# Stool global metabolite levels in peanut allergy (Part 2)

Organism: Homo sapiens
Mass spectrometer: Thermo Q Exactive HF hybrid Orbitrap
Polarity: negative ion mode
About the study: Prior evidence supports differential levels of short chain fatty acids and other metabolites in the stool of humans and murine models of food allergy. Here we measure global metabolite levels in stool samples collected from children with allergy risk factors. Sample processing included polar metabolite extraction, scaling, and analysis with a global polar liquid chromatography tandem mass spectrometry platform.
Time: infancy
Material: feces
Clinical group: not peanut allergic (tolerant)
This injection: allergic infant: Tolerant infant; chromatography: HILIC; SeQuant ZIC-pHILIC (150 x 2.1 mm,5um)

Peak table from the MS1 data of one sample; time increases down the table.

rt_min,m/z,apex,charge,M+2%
6.73,191.0193,2.1e5,-,-
6.73,121.0286,1.6e5,-,-
6.73,147.0292,1.4e5,-,-
6.73,196.0280,1.3e5,-,-
6.73,185.0450,1.3e5,1,-
6.73,113.0478,1.3e5,-,-
6.73,116.0709,8.8e4,-,-
6.73,80.0107,8.1e4,-,-
6.73,142.0504,6.1e4,-,-
6.73,143.0708,5.4e4,-,-
6.73,291.6541,4.9e4,-,-
6.73,181.0056,4.8e4,-,-
6.73,204.0498,4.6e4,-,-
6.73,164.0193,4.3e4,-,-
6.75,216.0873,1.3e5,-,-
6.75,130.0866,1.3e5,-,-
6.75,160.0399,1.1e5,-,-
6.75,115.0755,9.1e4,-,-
6.75,187.0719,7.6e4,-,-
6.75,210.1255,5.5e4,-,-
6.75,92.0205,4.5e4,-,-
6.78,96.9688,9.6e4,-,-
6.78,173.0925,8.4e4,-,-
6.78,201.0876,5.5e4,-,-
6.78,104.0424,5.2e4,-,-
6.80,122.9668,4.1e4,-,-
6.83,112.0295,2.1e5,1,-
6.83,115.0392,4.1e4,-,-
6.86,143.1070,1.4e5,-,-
6.86,208.0611,9.2e4,-,-
6.86,95.9791,6.5e4,-,-
6.86,101.0234,6.3e4,-,-
6.86,583.3122,5.4e4,-,-
6.86,131.0706,4.0e4,-,-
6.88,291.1524,1.8e5,-,-
6.88,218.0124,8.1e4,-,-
6.88,134.0534,5.2e4,-,-
6.88,249.0072,4.7e4,-,-
6.90,188.0019,6.3e4,-,-
6.90,206.0488,4.5e4,-,-
6.90,100.0394,3.8e4,-,-
6.93,143.0707,5.3e4,-,-
6.93,180.0662,4.6e4,-,-
6.95,306.0579,2.4e5,-,-
6.95,299.0707,1.0e5,-,-
6.95,245.1391,6.3e4,-,-
6.95,404.1309,5.3e4,-,-
6.95,160.0400,5.1e4,-,-
6.95,137.0237,5.0e4,-,-
6.95,353.0332,4.7e4,-,-
6.95,154.0502,3.9e4,-,-
6.98,101.0599,6.6e4,-,-
7.00,178.0338,1.7e5,1,-
7.00,365.0722,8.3e4,-,-
7.00,308.1096,7.2e4,-,-
7.00,175.9958,6.2e4,-,-
7.00,160.0241,6.1e4,-,-
7.00,100.0394,5.5e4,-,-
7.00,215.0557,5.4e4,-,-
7.00,199.1698,4.7e4,-,-
7.00,408.1411,4.2e4,-,-
7.02,420.1080,1.3e5,-,-
7.02,354.1128,1.3e5,-,-
7.02,147.0444,1.0e5,-,-
7.02,250.0751,8.6e4,-,-
7.02,199.0718,8.3e4,-,-
7.02,289.1404,8.2e4,-,-
7.02,123.9013,7.6e4,-,-
7.02,98.0237,6.8e4,-,-
7.02,216.0306,6.5e4,-,-
7.02,253.1300,6.1e4,-,-
7.02,350.1091,5.9e4,-,-
7.02,101.0234,5.6e4,-,-
7.02,245.0775,5.3e4,-,-
7.02,216.0509,5.2e4,-,-
7.02,114.9354,4.9e4,-,-
7.02,74.0235,4.8e4,-,-
7.02,310.0964,4.6e4,-,-
7.02,185.0927,4.4e4,-,-
7.02,165.0683,3.8e4,-,-
7.02,96.9764,3.8e4,-,-
7.05,161.0643,2.4e5,1,-
7.05,324.0229,1.1e5,-,-
7.05,147.0447,7.0e4,-,-
7.05,279.0986,6.1e4,-,-
7.05,195.0324,5.6e4,-,-
7.05,248.0535,5.3e4,-,-
7.05,121.0570,4.5e4,-,-
7.05,202.1081,4.5e4,-,-
7.05,130.0502,4.5e4,-,-
7.05,88.9921,4.2e4,-,-
7.05,300.0396,4.1e4,-,-
7.07,90.9701,8.7e4,-,-
7.07,116.0343,8.0e4,-,-
7.07,159.0296,7.1e4,-,-
7.07,175.9967,6.7e4,-,-
7.07,160.0249,6.2e4,-,-
7.07,173.0951,5.7e4,-,-
7.07,248.0597,5.4e4,-,-
7.07,296.1000,5.0e4,-,-
